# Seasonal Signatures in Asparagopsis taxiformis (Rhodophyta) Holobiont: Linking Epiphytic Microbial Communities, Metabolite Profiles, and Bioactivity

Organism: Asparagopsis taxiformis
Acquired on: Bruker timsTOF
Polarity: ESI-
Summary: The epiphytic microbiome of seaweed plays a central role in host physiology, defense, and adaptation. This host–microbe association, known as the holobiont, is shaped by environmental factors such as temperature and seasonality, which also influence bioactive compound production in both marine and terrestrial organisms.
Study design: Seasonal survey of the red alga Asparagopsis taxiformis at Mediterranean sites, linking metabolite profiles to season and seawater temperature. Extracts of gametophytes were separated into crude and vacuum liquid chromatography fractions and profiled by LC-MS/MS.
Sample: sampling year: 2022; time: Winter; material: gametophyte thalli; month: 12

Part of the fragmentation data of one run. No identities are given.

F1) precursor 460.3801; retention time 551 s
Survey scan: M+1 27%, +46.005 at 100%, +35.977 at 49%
Main peaks (over 20%): [443.3546, 460.3799, 444.3548]

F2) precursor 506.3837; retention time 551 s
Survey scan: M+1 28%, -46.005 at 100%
Main peaks (over 20%): [126.9052]

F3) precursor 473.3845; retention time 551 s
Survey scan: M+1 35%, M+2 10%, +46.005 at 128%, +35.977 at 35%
Main peaks (over 20%): [473.3850, 126.9041]

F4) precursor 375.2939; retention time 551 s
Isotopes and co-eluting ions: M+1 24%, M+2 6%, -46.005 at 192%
Main peaks (over 20%): [281.2487]

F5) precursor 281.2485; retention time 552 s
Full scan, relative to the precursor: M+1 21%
Main peaks (over 20%): [281.2492]
Other peaks (up to 20%): [193.4561]

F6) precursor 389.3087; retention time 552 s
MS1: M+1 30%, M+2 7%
Main peaks (over 20%): [330.2906, 329.2876]

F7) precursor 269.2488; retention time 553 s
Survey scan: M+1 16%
Main peaks (over 20%): [269.2485]

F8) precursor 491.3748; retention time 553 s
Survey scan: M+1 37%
Main peaks (over 20%): [413.2023]

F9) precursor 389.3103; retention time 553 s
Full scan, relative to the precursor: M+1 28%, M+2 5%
Main peaks (over 20%): [329.2881, 330.2915]

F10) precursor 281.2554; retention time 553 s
Main peaks (over 20%): [131.7203]

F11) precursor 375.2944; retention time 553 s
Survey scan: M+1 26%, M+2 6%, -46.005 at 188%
Main peaks (over 20%): [281.2487]

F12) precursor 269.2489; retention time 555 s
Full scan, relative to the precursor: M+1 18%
Main peaks (over 20%): [269.2491]

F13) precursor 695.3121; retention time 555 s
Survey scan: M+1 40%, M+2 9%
Main peaks (over 20%): [695.3109, 126.9050]
Other peaks (up to 20%): [366.3107]

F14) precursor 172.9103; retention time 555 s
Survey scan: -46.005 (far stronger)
Main peaks (over 20%): [154.9485]

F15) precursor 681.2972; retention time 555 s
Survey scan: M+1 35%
Main peaks (over 20%): [126.9049, 681.2963]
Other peaks (up to 20%): [305.1755]

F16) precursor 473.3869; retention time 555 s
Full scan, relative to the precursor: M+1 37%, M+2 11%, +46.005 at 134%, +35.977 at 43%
Main peaks (over 20%): [473.3809, 219.0893, 457.3540]

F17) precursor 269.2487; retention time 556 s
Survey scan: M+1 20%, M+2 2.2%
Main peaks (over 20%): [269.2494]

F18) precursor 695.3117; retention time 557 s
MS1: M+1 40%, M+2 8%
Main peaks (over 20%): [695.3114, 126.9045]
Other peaks (up to 20%): [112.9867]

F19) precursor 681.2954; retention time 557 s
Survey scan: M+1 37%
Main peaks (over 20%): [126.9054]
Other peaks (up to 20%): [681.2987]

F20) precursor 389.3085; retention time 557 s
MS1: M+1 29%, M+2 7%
Main peaks (over 20%): [329.2881]

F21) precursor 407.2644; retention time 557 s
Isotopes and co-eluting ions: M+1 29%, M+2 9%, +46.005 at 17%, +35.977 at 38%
Main peaks (over 20%): [389.2544, 407.2666, 390.2527]

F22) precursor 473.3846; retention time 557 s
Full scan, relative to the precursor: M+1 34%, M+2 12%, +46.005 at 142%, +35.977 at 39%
Main peaks (over 20%): [473.3863, 126.9047]

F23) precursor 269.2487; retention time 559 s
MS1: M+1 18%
Main peaks (over 20%): [269.2494]
Other peaks (up to 20%): [251.2355]

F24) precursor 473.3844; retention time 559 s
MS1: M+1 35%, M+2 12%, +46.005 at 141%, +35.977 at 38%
Main peaks (over 20%): [473.3860, 219.0917]

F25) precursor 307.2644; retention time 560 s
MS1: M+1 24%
Main peaks (over 20%): [307.2669]
Other peaks (up to 20%): [290.1654]

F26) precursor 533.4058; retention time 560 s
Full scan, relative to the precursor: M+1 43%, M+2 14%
Main peaks (over 20%): [473.3842, 474.3879, 126.9052]
Other peaks (up to 20%): [255.2313, 163.0741, 475.3762]

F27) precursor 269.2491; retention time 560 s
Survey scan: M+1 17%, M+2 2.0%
Main peaks (over 20%): [269.2494]

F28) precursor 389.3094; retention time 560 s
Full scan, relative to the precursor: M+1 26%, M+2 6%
Main peaks (over 20%): [329.2845, 134.8946]

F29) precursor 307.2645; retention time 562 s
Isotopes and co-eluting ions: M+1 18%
Main peaks (over 20%): [307.2645]

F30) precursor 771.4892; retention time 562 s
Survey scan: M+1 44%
Main peaks (over 20%): [126.9049, 771.4894]
Other peaks (up to 20%): [264.0505]

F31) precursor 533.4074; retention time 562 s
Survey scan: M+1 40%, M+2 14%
Main peaks (over 20%): [473.3857, 126.9054, 474.3890]
Other peaks (up to 20%): [475.3887]

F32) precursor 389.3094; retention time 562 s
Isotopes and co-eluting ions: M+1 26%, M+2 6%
Main peaks (over 20%): [329.2859, 330.2879, 239.9324]

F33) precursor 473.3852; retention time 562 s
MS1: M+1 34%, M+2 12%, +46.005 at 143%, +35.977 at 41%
Main peaks (over 20%): [473.3863]

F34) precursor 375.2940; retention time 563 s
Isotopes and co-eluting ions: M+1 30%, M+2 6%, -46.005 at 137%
Main peaks (over 20%): [299.0504]

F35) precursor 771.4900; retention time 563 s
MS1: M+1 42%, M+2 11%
Main peaks (over 20%): [126.9052, 771.4959]

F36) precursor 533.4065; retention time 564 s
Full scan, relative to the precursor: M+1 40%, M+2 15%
Main peaks (over 20%): [473.3840, 126.9053, 474.3873]
Other peaks (up to 20%): [475.3808]

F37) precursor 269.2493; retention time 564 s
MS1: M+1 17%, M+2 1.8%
Main peaks (over 20%): [269.2498]

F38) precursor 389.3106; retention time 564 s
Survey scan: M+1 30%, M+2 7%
Main peaks (over 20%): [329.2883]

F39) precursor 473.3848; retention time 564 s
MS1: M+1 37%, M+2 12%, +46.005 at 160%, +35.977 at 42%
Main peaks (over 20%): [473.3841]
Other peaks (up to 20%): [110.9007]

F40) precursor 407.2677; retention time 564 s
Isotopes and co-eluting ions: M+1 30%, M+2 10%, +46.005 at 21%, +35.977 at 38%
Main peaks (over 20%): [389.2553, 390.2559, 407.2627]
Other peaks (up to 20%): [126.9057]

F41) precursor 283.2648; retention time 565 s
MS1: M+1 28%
Main peaks (over 20%): [283.2643, 282.2529]

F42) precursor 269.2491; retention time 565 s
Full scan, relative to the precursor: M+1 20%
Main peaks (over 20%): [269.2491]

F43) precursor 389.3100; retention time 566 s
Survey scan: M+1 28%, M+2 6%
Main peaks (over 20%): [329.3067, 329.2861]

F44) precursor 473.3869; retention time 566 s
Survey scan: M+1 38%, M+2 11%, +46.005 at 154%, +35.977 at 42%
Main peaks (over 20%): [473.3828, 219.0882]

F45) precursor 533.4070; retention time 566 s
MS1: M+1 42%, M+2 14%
Main peaks (over 20%): [473.3866, 474.3896, 126.9051]
Other peaks (up to 20%): [475.3839]

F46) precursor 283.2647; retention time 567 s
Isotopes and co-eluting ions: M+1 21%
Main peaks (over 20%): [283.2644, 282.2548]

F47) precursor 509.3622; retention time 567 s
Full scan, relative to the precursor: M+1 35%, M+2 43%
Main peaks (over 20%): [509.2557]

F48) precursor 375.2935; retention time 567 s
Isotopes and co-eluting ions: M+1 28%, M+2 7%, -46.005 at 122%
Main peaks (over 20%): [126.9059]

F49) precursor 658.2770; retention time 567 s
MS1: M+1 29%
Main peaks (over 20%): [126.9051]
Other peaks (up to 20%): [656.4233, 100.9282]

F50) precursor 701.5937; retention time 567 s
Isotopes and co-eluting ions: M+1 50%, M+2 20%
Main peaks (over 20%): [641.5706, 642.5747, 126.9057, 312.2900]
Other peaks (up to 20%): [643.5787, 281.2489]

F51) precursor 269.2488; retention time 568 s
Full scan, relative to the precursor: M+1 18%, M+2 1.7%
Main peaks (over 20%): [269.2485]

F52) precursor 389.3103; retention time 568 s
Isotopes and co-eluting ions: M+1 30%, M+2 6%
Main peaks (over 20%): [329.2884, 329.2736]

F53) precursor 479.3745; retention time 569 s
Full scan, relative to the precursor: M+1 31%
Main peaks (over 20%): [389.2570]

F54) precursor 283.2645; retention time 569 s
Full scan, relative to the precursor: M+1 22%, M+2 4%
Main peaks (over 20%): [283.2639, 282.2520]

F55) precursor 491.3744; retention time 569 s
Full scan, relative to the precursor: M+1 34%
Main peaks (over 20%): [126.9053, 103.8492]

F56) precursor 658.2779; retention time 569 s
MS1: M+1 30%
Main peaks (over 20%): [126.9054]
Other peaks (up to 20%): [656.3920, 102.9555, 196.8406]

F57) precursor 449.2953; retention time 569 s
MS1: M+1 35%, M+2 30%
Main peaks (over 20%): [363.1837, 364.1860]
Other peaks (up to 20%): [433.2576]

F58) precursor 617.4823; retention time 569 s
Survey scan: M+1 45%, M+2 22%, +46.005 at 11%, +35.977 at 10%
Main peaks (over 20%): [126.9038, 601.4572, 363.1860, 531.3770, 602.4564, 170.9253, 364.1863, 617.4797, 365.1797, 532.3738]

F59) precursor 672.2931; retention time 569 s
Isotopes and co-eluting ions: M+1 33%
Main peaks (over 20%): [126.9053, 284.2617]
Other peaks (up to 20%): [282.2793, 285.2670]

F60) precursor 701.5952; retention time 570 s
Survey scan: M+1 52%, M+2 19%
Main peaks (over 20%): [641.5710, 642.5762, 126.9049]
Other peaks (up to 20%): [643.5744, 642.5471, 312.2888, 476.2778, 529.0607, 313.2982, 281.2493]
